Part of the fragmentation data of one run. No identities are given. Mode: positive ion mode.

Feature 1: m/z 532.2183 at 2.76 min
{"ms2": [[532.218,0.85],[489.162,0.06],[475.148,0.09],[474.147,0.22],[473.144,1.00],[342.111,0.09],[327.090,0.07],[297.113,0.05],[293.077,0.09],[275.092,0.12],[260.071,0.06],[231.069,0.11],[143.032,0.06],[89.059,0.06]]}

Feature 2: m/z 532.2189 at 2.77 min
{"ms2": [[532.217,1.00],[497.221,0.15],[474.154,0.26],[473.147,0.69],[459.273,0.08],[358.147,0.09],[342.113,0.10],[340.114,0.08],[295.095,0.08],[275.093,0.09],[264.076,0.07],[259.089,0.09],[231.064,0.07],[133.092,0.07]]}

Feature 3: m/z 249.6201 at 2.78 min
{"ms2": [[233.072,0.22],[227.104,1.00],[218.103,0.07],[207.057,0.33],[206.095,0.08],[205.091,0.38],[196.087,0.09],[189.044,0.37],[183.078,0.21],[174.078,0.08],[163.028,0.21],[161.066,0.44],[145.019,0.24],[139.053,0.11]]}

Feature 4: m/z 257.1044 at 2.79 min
{"ms2": [[257.102,1.00],[222.026,0.09],[220.095,0.11],[205.015,0.33],[204.067,0.16],[183.065,0.11],[182.060,0.19],[160.993,0.10],[160.045,0.34],[154.047,0.12],[147.039,0.56],[138.033,0.12],[112.975,0.11],[89.060,0.12]]}

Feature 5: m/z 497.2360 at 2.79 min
{"ms2": [[497.236,0.67],[495.241,1.00],[437.236,0.14]]}

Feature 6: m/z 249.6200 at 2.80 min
{"ms2": [[233.070,0.39],[231.056,0.08],[227.105,1.00],[207.055,0.50],[205.091,0.37],[196.088,0.11],[189.044,0.28],[183.080,0.28],[181.041,0.13],[163.030,0.30],[161.067,0.49],[152.062,0.11],[145.018,0.22],[126.045,0.10]]}

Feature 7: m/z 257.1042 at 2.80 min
{"ms2": [[257.105,1.00],[249.039,0.26],[227.105,0.17],[205.078,0.15],[205.016,0.19],[204.073,0.23],[183.079,0.14],[182.058,0.34],[160.047,0.20],[147.037,0.36],[146.040,0.13],[138.032,0.34],[116.965,0.16],[89.062,0.22]]}

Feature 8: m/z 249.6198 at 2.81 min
{"ms2": [[240.116,0.10],[233.068,0.40],[227.106,1.00],[225.066,0.12],[207.057,0.67],[205.091,0.70],[196.085,0.13],[189.042,0.35],[183.079,0.29],[181.040,0.17],[174.076,0.13],[163.028,0.27],[161.066,0.23],[145.019,0.23]]}

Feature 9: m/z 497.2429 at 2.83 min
{"ms2": [[497.244,0.07],[495.242,1.00],[437.237,0.12]]}

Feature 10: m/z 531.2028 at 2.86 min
{"ms2": [[531.202,0.86],[529.296,0.20],[529.189,0.13],[528.297,1.00],[527.290,0.06],[511.181,0.05],[474.186,0.04],[473.202,0.26]]}

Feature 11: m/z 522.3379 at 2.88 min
{"ms2": [[522.339,0.05],[520.333,0.93],[505.311,0.05],[504.309,0.23],[503.306,1.00],[271.131,0.06],[265.165,0.05],[221.139,0.08],[177.113,0.22],[133.086,0.43],[89.060,0.39]]}

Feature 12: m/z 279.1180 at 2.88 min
{"ms2": [[279.119,1.00],[257.106,0.19],[249.044,0.23],[235.088,0.20],[223.029,0.18],[205.017,0.53],[204.073,0.43],[182.058,0.29],[179.002,0.27],[160.048,0.48],[147.038,0.83],[138.030,0.27],[120.082,0.19],[89.062,0.17]]}

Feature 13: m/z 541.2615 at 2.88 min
{"ms2": [[541.262,1.00],[539.268,0.83],[482.265,0.05],[481.264,0.11]]}

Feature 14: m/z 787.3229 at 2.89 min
{"ms2": [[557.224,0.05],[542.248,0.05],[506.320,0.05],[505.314,0.09],[504.306,0.24],[503.304,1.00],[503.248,0.07],[468.150,0.05],[286.028,0.05],[239.156,0.05],[221.140,0.06],[177.113,0.18],[133.086,0.39],[89.061,0.36]]}

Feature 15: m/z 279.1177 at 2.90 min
{"ms2": [[279.121,1.00],[227.106,0.65],[218.105,0.29],[205.090,0.41],[204.073,0.32],[183.081,0.29],[182.061,0.46],[181.063,0.25],[161.065,0.30],[160.046,0.27],[155.048,0.28],[147.036,0.36],[146.043,0.40],[138.035,0.25]]}

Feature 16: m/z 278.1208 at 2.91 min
{"ms2": [[278.121,1.00],[249.120,0.16],[249.049,0.07],[227.104,0.11],[207.056,0.08],[205.096,0.10],[183.079,0.14],[182.060,0.09],[177.046,0.08],[174.073,0.14],[163.027,0.08],[161.066,0.15],[139.052,0.07],[138.034,0.08]]}

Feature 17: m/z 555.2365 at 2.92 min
{"ms2": [[555.241,0.35],[553.246,1.00],[496.248,0.04],[495.242,0.19],[437.237,0.05]]}

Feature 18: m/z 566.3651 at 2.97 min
{"ms2": [[566.365,0.06],[564.359,1.00],[548.336,0.18],[547.333,0.67],[293.145,0.04],[221.139,0.05],[177.113,0.16],[133.087,0.41],[89.060,0.41]]}

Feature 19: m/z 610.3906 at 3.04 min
{"ms2": [[610.390,0.07],[608.385,1.00],[592.361,0.13],[591.359,0.47],[177.113,0.12],[133.087,0.32],[89.060,0.30]]}

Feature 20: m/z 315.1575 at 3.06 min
{"ms2": [[315.158,1.00],[293.144,0.09],[277.097,0.06],[271.128,0.03],[251.082,0.07],[240.114,0.03],[233.071,0.06],[207.057,0.04],[196.088,0.03],[189.046,0.03],[163.029,0.03],[145.018,0.05],[133.087,0.03],[89.060,0.05]]}

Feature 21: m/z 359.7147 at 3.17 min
{"ms2": [[351.703,0.15],[351.203,0.35],[337.170,0.11],[277.096,0.10],[254.144,0.11],[232.131,0.16],[221.140,0.10],[210.118,0.30],[188.104,0.41],[177.114,0.25],[166.091,0.51],[144.078,0.37],[133.087,0.72],[89.060,1.00]]}

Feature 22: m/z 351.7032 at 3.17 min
{"ms2": [[283.177,0.07],[232.132,0.06],[221.139,0.10],[210.119,0.10],[188.105,0.34],[178.118,0.07],[177.113,0.31],[175.093,0.05],[166.091,0.52],[144.077,0.58],[134.091,0.08],[133.086,0.63],[89.060,1.00],[87.044,0.04]]}

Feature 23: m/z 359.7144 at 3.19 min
{"ms2": [[351.703,0.12],[351.202,0.54],[337.167,0.11],[277.095,0.07],[251.081,0.07],[232.130,0.16],[210.118,0.24],[207.055,0.07],[188.105,0.37],[177.113,0.28],[166.092,0.46],[144.078,0.36],[133.086,0.68],[89.061,1.00]]}

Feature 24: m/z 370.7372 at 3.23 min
{"ms2": [[369.182,0.18],[362.224,0.14],[265.165,0.08],[221.138,0.24],[199.126,0.22],[188.105,0.10],[177.113,0.50],[166.092,0.15],[155.100,0.27],[144.077,0.12],[133.087,0.90],[124.081,0.10],[102.068,0.10],[89.060,1.00]]}

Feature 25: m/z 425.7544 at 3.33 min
{"ms2": [[418.246,0.12],[417.743,0.30],[417.241,0.72],[406.250,0.16],[254.142,0.31],[232.131,0.27],[221.141,0.22],[210.117,0.32],[188.104,0.55],[177.112,0.40],[166.091,0.56],[144.078,0.49],[133.086,0.81],[89.060,1.00]]}

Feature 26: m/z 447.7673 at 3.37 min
{"ms2": [[439.754,0.35],[439.255,0.71],[436.777,0.14],[254.143,0.21],[232.129,0.33],[221.142,0.26],[210.118,0.28],[199.126,0.12],[188.105,0.32],[177.113,0.44],[166.091,0.55],[144.078,0.36],[133.086,0.92],[89.060,1.00]]}

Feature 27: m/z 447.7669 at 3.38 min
{"ms2": [[439.756,0.33],[439.254,0.60],[428.264,0.11],[254.143,0.20],[232.129,0.15],[221.140,0.13],[210.117,0.34],[199.126,0.13],[188.105,0.30],[177.113,0.47],[166.091,0.34],[144.078,0.23],[133.086,0.82],[89.060,1.00]]}

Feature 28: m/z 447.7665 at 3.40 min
{"ms2": [[439.757,0.18],[439.253,0.48],[276.160,0.11],[254.145,0.19],[232.130,0.20],[221.138,0.17],[210.117,0.33],[188.104,0.39],[177.113,0.50],[166.091,0.28],[144.078,0.26],[133.086,0.91],[89.060,1.00],[87.043,0.11]]}

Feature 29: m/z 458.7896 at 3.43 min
{"ms2": [[457.236,0.30],[450.274,0.14],[265.166,0.10],[221.140,0.29],[210.119,0.12],[199.125,0.24],[188.104,0.12],[177.113,0.63],[166.091,0.15],[155.100,0.14],[144.079,0.17],[133.087,1.00],[102.068,0.10],[89.060,0.96]]}

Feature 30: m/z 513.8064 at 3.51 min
{"ms2": [[513.806,0.49],[505.795,0.31],[505.294,0.57],[503.321,0.25],[502.817,0.21],[494.305,0.17],[276.156,0.17],[254.142,0.22],[232.131,0.22],[210.118,0.33],[188.101,0.28],[177.114,0.56],[133.086,1.00],[89.060,0.98]]}

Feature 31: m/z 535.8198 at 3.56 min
{"ms2": [[535.816,0.58],[527.810,0.46],[527.310,0.59],[524.829,0.30],[276.159,0.26],[254.145,0.25],[232.130,0.24],[221.137,0.24],[210.116,0.28],[188.105,0.29],[177.113,0.52],[166.091,0.25],[133.086,1.00],[89.061,0.81]]}

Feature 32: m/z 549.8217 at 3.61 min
{"ms2": [[265.169,0.12],[254.140,0.17],[243.154,0.11],[221.139,0.28],[210.118,0.17],[188.104,0.16],[177.113,0.47],[166.090,0.09],[144.075,0.16],[134.089,0.10],[133.086,1.00],[124.080,0.12],[89.060,0.79],[87.046,0.16]]}

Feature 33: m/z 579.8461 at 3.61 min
{"ms2": [[579.845,1.00],[577.871,0.17],[577.372,0.16],[571.832,0.35],[571.332,0.60],[569.354,0.20],[568.856,0.26],[276.159,0.21],[254.146,0.18],[221.138,0.16],[210.116,0.19],[177.112,0.34],[133.086,0.65],[89.060,0.55]]}

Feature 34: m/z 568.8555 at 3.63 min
{"ms2": [[567.300,0.44],[254.141,0.12],[243.152,0.13],[232.129,0.13],[221.142,0.32],[210.118,0.15],[199.129,0.13],[188.105,0.22],[177.113,0.48],[175.099,0.11],[155.099,0.12],[133.086,1.00],[124.081,0.14],[89.060,0.83]]}

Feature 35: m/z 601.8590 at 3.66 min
{"ms2": [[601.860,1.00],[599.885,0.17],[599.385,0.18],[594.346,0.11],[593.847,0.31],[593.342,0.40],[591.369,0.21],[590.869,0.21],[221.141,0.14],[210.118,0.11],[177.112,0.31],[144.077,0.18],[133.086,0.71],[89.060,0.84]]}

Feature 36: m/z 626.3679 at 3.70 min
{"ms2": [[624.374,0.12],[624.037,0.26],[623.869,0.15],[623.032,1.00],[615.861,0.06],[615.358,0.05],[323.165,0.06],[265.166,0.05],[221.139,0.13],[199.126,0.06],[188.103,0.06],[177.112,0.21],[133.087,0.33],[89.060,0.24]]}

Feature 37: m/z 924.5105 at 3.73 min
{"ms2": [[625.343,0.05],[624.337,0.23],[623.335,0.57],[342.179,0.06],[341.174,0.25],[324.167,0.22],[323.163,1.00]]}

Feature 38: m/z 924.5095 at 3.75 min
{"ms2": [[625.339,0.05],[624.338,0.21],[623.334,0.49],[342.179,0.05],[341.174,0.29],[324.166,0.20],[323.162,1.00]]}

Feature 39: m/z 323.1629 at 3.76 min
{"ms2": [[323.163,1.00],[321.221,0.02],[321.116,0.02],[316.144,0.02],[307.191,0.03],[300.139,0.02],[295.931,0.02],[238.748,0.02],[225.019,0.02],[208.099,0.03],[193.111,0.02],[144.094,0.03],[129.102,0.02],[127.085,0.03]]}

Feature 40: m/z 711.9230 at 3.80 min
{"ms2": [[711.922,1.00],[709.957,0.27],[709.446,0.45],[704.419,0.08],[703.908,0.08],[703.408,0.08],[701.915,0.11],[700.933,0.12],[221.141,0.11],[210.116,0.10],[177.115,0.24],[133.085,0.69],[102.070,0.11],[89.060,0.63]]}

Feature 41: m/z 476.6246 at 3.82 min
{"ms2": [[221.137,0.10],[188.108,0.10],[178.120,0.09],[177.113,0.42],[175.099,0.07],[166.091,0.14],[155.101,0.22],[146.094,0.22],[144.077,0.07],[133.086,1.00],[124.081,0.31],[102.068,0.25],[89.061,0.79],[80.055,0.13]]}

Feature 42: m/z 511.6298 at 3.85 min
{"ms2": [[497.298,0.13],[298.169,0.13],[254.143,0.21],[232.123,0.18],[221.143,0.25],[215.127,0.36],[188.105,0.22],[177.113,0.74],[168.106,0.12],[166.091,0.43],[134.089,0.13],[133.087,1.00],[90.060,0.14],[89.061,0.83]]}

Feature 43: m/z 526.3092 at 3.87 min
{"ms2": [[243.153,0.20],[232.132,0.19],[221.141,0.21],[210.116,0.18],[199.127,0.22],[188.104,0.24],[177.114,0.67],[166.091,0.17],[155.100,0.12],[134.087,0.16],[133.087,1.00],[124.082,0.15],[102.069,0.17],[89.060,0.72]]}

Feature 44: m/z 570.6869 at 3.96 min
{"ms2": [[265.162,0.15],[243.151,0.23],[221.141,0.30],[177.113,0.43],[166.092,0.12],[155.100,0.11],[146.093,0.15],[144.076,0.11],[133.086,0.48],[124.081,0.15],[103.037,0.12],[102.068,0.18],[89.061,1.00],[80.055,0.13]]}

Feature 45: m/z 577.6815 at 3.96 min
{"ms2": [[254.149,0.13],[232.129,0.13],[221.138,0.40],[210.117,0.18],[199.128,0.30],[188.106,0.14],[177.113,0.60],[155.101,0.23],[133.086,1.00],[124.080,0.24],[102.067,0.18],[89.061,0.79],[87.043,0.18],[80.056,0.17]]}

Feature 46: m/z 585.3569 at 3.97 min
{"ms2": [[582.358,0.21],[256.166,0.19],[243.155,0.19],[221.139,0.92],[215.127,0.44],[210.114,0.29],[188.111,0.23],[177.113,0.87],[166.092,0.37],[144.079,0.25],[133.086,1.00],[117.089,0.23],[102.068,0.33],[89.060,1.00]]}

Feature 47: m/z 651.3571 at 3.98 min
{"ms2": [[651.354,1.00],[648.416,0.04],[648.376,0.03],[276.154,0.03],[266.170,0.03],[221.137,0.04],[215.128,0.03],[210.121,0.03],[199.125,0.04],[177.113,0.03],[149.099,0.03],[133.085,0.06],[89.061,0.05],[87.044,0.04]]}

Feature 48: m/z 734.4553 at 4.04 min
{"ms2": [[734.451,0.87],[732.931,0.14],[717.426,0.26],[427.191,0.12],[423.237,0.12],[389.189,0.12],[303.181,0.14],[273.129,0.15],[259.152,0.13],[216.131,0.18],[215.127,1.00],[158.144,0.14],[133.085,0.25],[124.080,0.21]]}

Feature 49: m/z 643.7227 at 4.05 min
{"ms2": [[641.311,0.28],[638.705,0.18],[635.404,0.20],[274.184,0.16],[265.165,0.19],[221.137,0.37],[155.100,0.24],[144.080,0.30],[134.088,0.16],[133.086,1.00],[124.078,0.18],[107.069,0.19],[102.069,0.30],[89.059,0.62]]}

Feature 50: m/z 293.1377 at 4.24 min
{"ms2": [[293.136,1.00],[269.120,0.09],[257.038,0.10],[233.115,0.14],[212.128,0.10],[171.082,0.12],[157.099,0.09],[155.065,0.12],[151.814,0.15],[147.084,0.12],[133.089,0.09],[124.102,0.10],[109.103,0.08],[107.086,0.16]]}

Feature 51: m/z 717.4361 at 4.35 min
{"ms2": [[381.197,0.06],[361.231,0.19],[360.224,0.31],[359.223,1.00],[341.207,0.16],[323.203,0.07],[313.216,0.08],[295.207,0.19],[267.177,0.09],[221.163,0.06],[173.101,0.07],[133.097,0.10],[125.028,0.06],[121.067,0.10]]}

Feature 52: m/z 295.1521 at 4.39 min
{"ms2": [[295.150,1.00],[277.190,0.09],[259.204,0.09],[236.132,0.07],[235.136,0.09],[234.119,0.08],[221.101,0.07],[192.110,0.10],[181.161,0.09],[174.019,0.08],[171.138,0.11],[158.961,0.08],[154.130,0.08],[95.089,0.19]]}

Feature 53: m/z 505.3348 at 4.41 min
{"ms2": [[505.334,1.00],[503.320,0.08],[502.374,0.08],[469.210,0.10],[442.159,0.06],[428.434,0.08],[332.206,0.06],[279.226,0.06],[245.158,0.07],[177.113,0.08],[162.112,0.06],[145.106,0.09],[124.083,0.06],[89.059,0.06]]}

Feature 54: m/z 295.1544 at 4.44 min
{"ms2": [[295.152,1.00],[293.222,0.06],[277.089,0.07],[247.049,0.05],[235.184,0.05],[235.131,0.24],[219.109,0.06],[203.105,0.05],[202.916,0.06],[175.111,0.06],[165.127,0.05],[149.135,0.05],[124.958,0.08],[109.103,0.07]]}

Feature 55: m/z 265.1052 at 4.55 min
{"ms2": [[265.109,1.00],[245.880,0.05],[245.226,0.05],[204.922,0.05],[200.946,0.05],[187.126,0.06],[180.985,0.10],[176.113,0.08],[139.043,0.09],[137.059,0.13],[107.049,0.06],[89.058,0.07]]}

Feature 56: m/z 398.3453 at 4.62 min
{"ms2": [[398.344,1.00],[396.172,0.09],[390.691,0.07],[382.118,0.07],[381.313,0.13],[367.014,0.12],[301.275,0.07],[292.927,0.08],[248.146,0.10],[205.129,0.07],[191.114,0.07],[133.967,0.07],[115.963,0.10],[96.986,0.08]]}

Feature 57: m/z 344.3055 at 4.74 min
{"ms2": [[241.237,0.21],[240.233,1.00]]}

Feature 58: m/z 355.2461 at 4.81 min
{"ms2": [[355.246,1.00],[341.193,0.03],[337.177,0.03],[304.139,0.04],[301.221,0.03],[296.271,0.03],[245.136,0.03],[203.122,0.03],[171.117,0.02],[159.094,0.04],[147.077,0.03],[129.038,0.03],[117.073,0.03],[109.101,0.03]]}

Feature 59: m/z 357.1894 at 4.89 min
{"ms2": [[357.188,1.00],[355.194,0.07],[355.035,0.07],[339.240,0.08],[337.192,0.08],[277.217,0.07],[274.926,0.07],[263.202,0.07],[239.168,0.08],[189.162,0.07],[171.138,0.09],[159.121,0.09],[157.147,0.07],[119.087,0.10]]}

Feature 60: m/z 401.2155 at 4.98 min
{"ms2": [[401.211,1.00],[399.276,0.03],[399.226,0.03],[399.127,0.03],[365.290,0.03],[357.195,0.03],[346.994,0.03],[343.138,0.06],[326.193,0.03],[276.115,0.03],[275.115,0.19],[231.084,0.06],[155.015,0.04],[108.097,0.03]]}

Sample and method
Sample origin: Homo sapiens
Mass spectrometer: maXis
Study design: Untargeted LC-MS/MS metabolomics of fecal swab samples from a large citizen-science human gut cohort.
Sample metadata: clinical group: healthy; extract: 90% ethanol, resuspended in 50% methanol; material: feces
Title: AmericanGut3K dataset
Tags: Fecal
Accession: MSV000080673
